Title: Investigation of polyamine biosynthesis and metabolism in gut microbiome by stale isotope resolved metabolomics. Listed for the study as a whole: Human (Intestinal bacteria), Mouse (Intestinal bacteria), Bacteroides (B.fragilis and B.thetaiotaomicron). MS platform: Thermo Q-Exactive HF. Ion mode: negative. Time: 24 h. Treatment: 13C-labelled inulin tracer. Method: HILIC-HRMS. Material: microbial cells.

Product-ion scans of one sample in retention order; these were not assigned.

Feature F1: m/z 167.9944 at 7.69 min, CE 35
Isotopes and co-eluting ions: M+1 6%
[68.994, 100]
[69.997, 3]

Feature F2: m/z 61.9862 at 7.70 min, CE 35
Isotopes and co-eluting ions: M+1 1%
[60.991, 95]
[61.986, 100]

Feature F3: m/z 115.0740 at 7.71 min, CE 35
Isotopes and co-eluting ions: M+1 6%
[59.012, 1]
[71.012, 14]
[71.048, 1]
[72.026, 1]
[83.012, 22]
[84.015, 1]
[108.023, 1]
[115.074, 100]

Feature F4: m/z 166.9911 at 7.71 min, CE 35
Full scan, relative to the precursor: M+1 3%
[68.994, 100]
[69.997, 1]
[166.991, 6]

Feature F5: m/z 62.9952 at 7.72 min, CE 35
[61.986, 100]
[62.983, 1]
[62.995, 5]

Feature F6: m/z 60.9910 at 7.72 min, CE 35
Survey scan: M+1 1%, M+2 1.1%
[60.991, 100]

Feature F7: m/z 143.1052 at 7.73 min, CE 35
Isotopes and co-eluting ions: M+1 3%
[59.012, 1]
[78.998, 1]
[83.011, 2]
[86.877, 1]
[99.043, 3]
[99.923, 2]
[143.105, 100]

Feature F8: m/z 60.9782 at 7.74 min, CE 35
[60.991, 100]

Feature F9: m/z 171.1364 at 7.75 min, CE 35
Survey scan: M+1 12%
[78.957, 13]
[96.958, 2]
[96.967, 1]
[127.074, 7]
[171.136, 100]

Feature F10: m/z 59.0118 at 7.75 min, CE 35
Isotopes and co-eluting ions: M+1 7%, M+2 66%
[57.974, 1]
[59.012, 100]

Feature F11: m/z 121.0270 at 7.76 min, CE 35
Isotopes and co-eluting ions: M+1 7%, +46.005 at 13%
[93.032, 100]
[94.036, 6]
[121.027, 38]

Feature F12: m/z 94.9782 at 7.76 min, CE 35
[76.968, 67]
[77.967, 2]
[94.978, 100]

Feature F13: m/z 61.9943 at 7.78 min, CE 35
[60.991, 100]
[61.986, 64]

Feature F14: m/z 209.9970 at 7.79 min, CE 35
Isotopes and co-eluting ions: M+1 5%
[56.086, 4]
[68.994, 48]
[78.957, 12]
[79.955, 9]
[104.993, 13]
[121.027, 9]
[138.978, 9]
[142.990, 10]
[166.052, 100]
[166.971, 8]
[166.991, 32]
[170.985, 10]

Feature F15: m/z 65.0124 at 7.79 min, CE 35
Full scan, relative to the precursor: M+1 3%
[63.990, 1]
[64.005, 1]
[65.012, 100]

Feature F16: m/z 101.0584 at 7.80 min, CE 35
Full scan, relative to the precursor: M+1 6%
[56.994, 10]
[60.991, 3]
[101.058, 100]

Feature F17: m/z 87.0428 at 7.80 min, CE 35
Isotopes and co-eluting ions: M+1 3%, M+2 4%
[62.825, 1]
[87.043, 100]

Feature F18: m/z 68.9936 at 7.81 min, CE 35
[68.012, 1]
[68.994, 100]

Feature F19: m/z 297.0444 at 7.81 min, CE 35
[74.988, 4]
[89.040, 3]
[92.999, 3]
[149.007, 100]
[150.007, 8]
[223.026, 6]
[264.982, 56]
[265.983, 10]
[281.013, 31]
[282.015, 5]
[282.993, 10]
[283.994, 1]
[297.045, 91]

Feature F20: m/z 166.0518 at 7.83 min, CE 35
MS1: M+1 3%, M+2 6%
[68.994, 100]
[149.007, 1]
[166.051, 1]

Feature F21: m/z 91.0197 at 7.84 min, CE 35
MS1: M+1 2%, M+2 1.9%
[59.965, 5]
[74.989, 100]
[75.960, 7]
[75.988, 4]
[76.968, 2]
[91.020, 30]

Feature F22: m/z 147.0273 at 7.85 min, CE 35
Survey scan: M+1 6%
[57.032, 6]
[61.986, 9]
[68.994, 4]
[85.027, 13]
[87.007, 1]
[101.022, 9]
[102.054, 100]
[103.038, 9]
[103.057, 14]
[104.061, 8]
[128.033, 43]
[129.017, 44]
[129.037, 7]
[130.021, 1]
[130.040, 10]
[147.028, 9]

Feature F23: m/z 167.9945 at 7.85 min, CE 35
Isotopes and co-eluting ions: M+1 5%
[68.994, 100]
[69.997, 3]

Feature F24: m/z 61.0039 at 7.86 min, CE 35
[60.991, 100]

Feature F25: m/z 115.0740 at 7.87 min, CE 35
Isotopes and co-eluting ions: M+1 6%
[59.012, 2]
[70.040, 1]
[71.012, 15]
[71.048, 1]
[78.055, 1]
[83.012, 25]
[115.074, 100]

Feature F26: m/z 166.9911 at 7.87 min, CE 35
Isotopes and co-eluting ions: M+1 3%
[68.994, 100]
[69.997, 1]
[166.991, 7]

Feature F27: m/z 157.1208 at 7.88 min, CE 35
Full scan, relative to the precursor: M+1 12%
[74.022, 3]
[90.969, 1]
[97.063, 2]
[113.058, 1]
[157.121, 100]

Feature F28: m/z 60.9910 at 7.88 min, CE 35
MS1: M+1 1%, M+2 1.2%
[60.991, 100]

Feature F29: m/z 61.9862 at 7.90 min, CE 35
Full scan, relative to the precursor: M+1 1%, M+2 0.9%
[60.991, 100]
[61.986, 69]

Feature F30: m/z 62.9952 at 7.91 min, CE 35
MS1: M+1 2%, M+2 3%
[61.986, 100]
[62.983, 1]
[62.995, 5]

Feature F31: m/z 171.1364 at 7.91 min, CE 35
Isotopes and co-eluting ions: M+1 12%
[78.957, 13]
[96.958, 2]
[96.967, 1]
[127.074, 7]
[128.077, 1]
[171.136, 100]

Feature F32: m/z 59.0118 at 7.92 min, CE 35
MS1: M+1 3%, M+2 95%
[57.974, 1]
[59.012, 100]

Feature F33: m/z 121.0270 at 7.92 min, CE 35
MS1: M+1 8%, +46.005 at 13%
[76.037, 1]
[93.032, 100]
[94.036, 6]
[107.047, 1]
[121.027, 41]

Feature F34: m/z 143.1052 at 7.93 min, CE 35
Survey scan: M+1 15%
[99.043, 2]
[99.923, 2]
[143.105, 100]

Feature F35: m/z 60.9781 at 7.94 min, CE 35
[60.991, 100]

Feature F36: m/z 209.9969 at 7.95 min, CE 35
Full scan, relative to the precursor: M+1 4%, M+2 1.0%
[68.994, 51]
[78.957, 10]
[104.993, 17]
[121.027, 9]
[166.052, 100]
[166.992, 13]
[170.986, 11]
[191.094, 9]

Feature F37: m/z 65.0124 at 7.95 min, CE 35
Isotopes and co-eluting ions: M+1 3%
[63.990, 1]
[64.005, 2]
[65.012, 100]

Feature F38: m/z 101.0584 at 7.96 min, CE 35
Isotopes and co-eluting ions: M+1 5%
[56.994, 8]
[60.991, 3]
[101.058, 100]

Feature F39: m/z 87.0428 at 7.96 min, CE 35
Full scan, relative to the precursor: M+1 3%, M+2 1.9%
[85.997, 4]
[87.007, 1]
[87.043, 100]
[87.113, 1]

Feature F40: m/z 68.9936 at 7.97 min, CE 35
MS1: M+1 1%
[50.002, 1]
[68.994, 100]

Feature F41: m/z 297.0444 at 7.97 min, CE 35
[74.988, 3]
[89.040, 1]
[92.999, 3]
[120.010, 1]
[149.007, 100]
[150.007, 6]
[223.026, 6]
[264.982, 58]
[265.982, 8]
[281.013, 30]
[282.014, 5]
[282.992, 9]
[297.045, 98]

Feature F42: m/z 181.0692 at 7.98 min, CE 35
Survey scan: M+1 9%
[55.017, 2]
[57.033, 1]
[58.004, 1]
[58.950, 1]
[59.012, 45]
[61.986, 1]
[71.012, 68]
[72.991, 4]
[73.027, 17]
[83.011, 7]
[85.027, 15]
[87.006, 5]
[89.022, 78]
[90.025, 2]
[91.048, 1]
[92.932, 1]
[97.027, 4]
[101.022, 77]
[102.025, 4]
[113.022, 9]
[115.037, 2]
[119.033, 17]
[122.994, 2]
[131.032, 3]
[149.043, 5]
[163.059, 18]
[179.053, 1]
[181.069, 100]

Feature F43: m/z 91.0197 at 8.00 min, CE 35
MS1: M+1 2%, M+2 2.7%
[59.965, 5]
[74.989, 100]
[75.960, 7]
[75.988, 4]
[75.992, 1]
[91.020, 28]

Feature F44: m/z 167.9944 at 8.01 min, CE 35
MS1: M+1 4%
[68.994, 100]
[69.997, 3]

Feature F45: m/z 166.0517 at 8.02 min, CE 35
[68.994, 100]
[166.052, 2]

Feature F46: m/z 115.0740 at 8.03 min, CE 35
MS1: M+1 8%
[59.012, 1]
[71.012, 13]
[83.012, 26]
[84.015, 1]
[115.074, 100]

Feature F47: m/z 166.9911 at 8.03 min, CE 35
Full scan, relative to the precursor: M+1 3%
[68.994, 100]
[69.997, 1]
[166.991, 6]

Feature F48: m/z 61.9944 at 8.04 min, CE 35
[60.991, 100]
[61.986, 90]

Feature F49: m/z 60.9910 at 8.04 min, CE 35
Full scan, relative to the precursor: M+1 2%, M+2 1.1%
[60.991, 100]

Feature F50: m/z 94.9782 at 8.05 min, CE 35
[76.968, 58]
[77.967, 2]
[94.978, 100]

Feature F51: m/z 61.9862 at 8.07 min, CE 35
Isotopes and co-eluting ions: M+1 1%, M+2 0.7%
[60.991, 100]
[61.986, 64]
